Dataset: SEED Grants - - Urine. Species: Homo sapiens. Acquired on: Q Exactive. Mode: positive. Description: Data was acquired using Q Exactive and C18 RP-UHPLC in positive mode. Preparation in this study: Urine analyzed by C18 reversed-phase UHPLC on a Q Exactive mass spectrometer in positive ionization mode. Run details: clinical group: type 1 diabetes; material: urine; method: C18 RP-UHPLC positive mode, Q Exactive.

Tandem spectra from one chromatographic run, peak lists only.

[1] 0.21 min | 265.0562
• 163.003 <100>
• 144.992 <35>
• 84.960 <20>
• 205.025 <13>
• 130.050 <12>
• 181.014 <11>
• 177.967 <9>
• 116.997 <9>
• 135.008 <8>
• 151.075 <7>
• 98.986 <6>
• 61.040 <5>
• 218.984 <4>
• 101.986 <4>

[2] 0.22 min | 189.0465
• 147.025 <100>
• 119.030 <31>
• 161.052 <21>
• 165.035 <21>
• 137.041 <13>
• 129.014 <12>
• 179.062 <10>
• 101.019 <8>
• 148.026 <7>
• 118.046 <6>
• 143.041 <3>
• 136.057 <2>

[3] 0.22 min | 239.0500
• 161.052 <100>
• 179.062 <49>
• 197.028 <43>
• 179.018 <33>
• 136.996 <18>
• 155.007 <17>
• 143.041 <10>
• 118.046 <6>
• 162.053 <6>
• 84.960 <4>
• 119.030 <4>
• 234.961 <4>
• 192.984 <4>
• 70.065 <3>

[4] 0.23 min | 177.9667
• 105.033 <100>
• 155.007 <94>
• 136.996 <66>
• 161.052 <48>
• 156.975 <25>
• 174.985 <23>
• 157.004 <22>
• 156.008 <19>
• 119.030 <19>
• 138.993 <14>
• 118.046 <14>
• 137.997 <12>
• 133.037 <12>
• 137.040 <11>

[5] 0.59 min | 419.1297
• 165.055 <100>
• 183.065 <55>
• 61.040 <52>
• 137.060 <13>
• 207.066 <6>
• 166.058 <5>
• 189.055 <4>
• 123.044 <4>
• 156.077 <3>
• 243.004 <3>
• 240.025 <3>
• 179.070 <3>
• 200.072 <2>
• 184.068 <2>

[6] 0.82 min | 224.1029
• 178.098 <100>
• 224.105 <63>
• 61.040 <34>
• 114.066 <30>
• 163.003 <24>
• 87.044 <18>
• 120.081 <15>
• 99.044 <12>
• 136.076 <12>
• 206.118 <11>
• 201.007 <10>
• 95.049 <9>
• 84.960 <9>
• 155.975 <9>

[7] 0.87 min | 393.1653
• 188.070 <100>
• 205.097 <25>
• 146.060 <19>
• 189.074 <5>
• 144.081 <3>
• 159.092 <3>
• 149.023 <2>

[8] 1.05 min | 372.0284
• 224.023 <100>
• 266.044 <44>
• 248.034 <40>
• 330.006 <38>
• 206.012 <28>
• 242.033 <23>
• 230.024 <20>
• 180.066 <14>
• 287.985 <12>
• 114.066 <9>
• 311.995 <9>
• 98.987 <5>
• 223.039 <5>
• 116.997 <5>

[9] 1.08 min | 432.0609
• 330.006 <100>
• 224.023 <85>
• 266.044 <61>
• 248.034 <44>
• 230.024 <28>
• 206.013 <23>
• 311.995 <22>
• 242.033 <20>
• 287.984 <15>
• 348.018 <13>
• 223.040 <4>
• 284.056 <4>
• 179.070 <3>
• 372.029 <3>

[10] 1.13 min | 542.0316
• 330.007 <100>
• 224.023 <75>
• 266.045 <41>
• 248.034 <32>
• 403.027 <32>
• 206.013 <28>
• 311.995 <26>
• 242.033 <14>
• 230.022 <11>
• 287.983 <10>
• 138.836 <8>
• 303.339 <7>
• 68.925 <6>

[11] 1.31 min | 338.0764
• 254.033 <100>
• 210.044 <55>
• 236.023 <54>
• 278.044 <41>
• 296.055 <28>
• 192.033 <19>
• 224.024 <14>
• 228.054 <11>
• 252.065 <6>
• 255.037 <5>
• 272.045 <5>
• 105.033 <5>
• 253.049 <4>
• 237.026 <4>

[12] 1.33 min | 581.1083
• 402.049 <100>
• 224.029 <97>
• 254.033 <81>
• 214.036 <81>
• 258.026 <75>
• 401.063 <71>
• 236.022 <50>
• 241.001 <50>
• 215.022 <46>
• 210.044 <45>
• 240.016 <45>
• 233.033 <32>
• 331.092 <27>
• 171.033 <24>
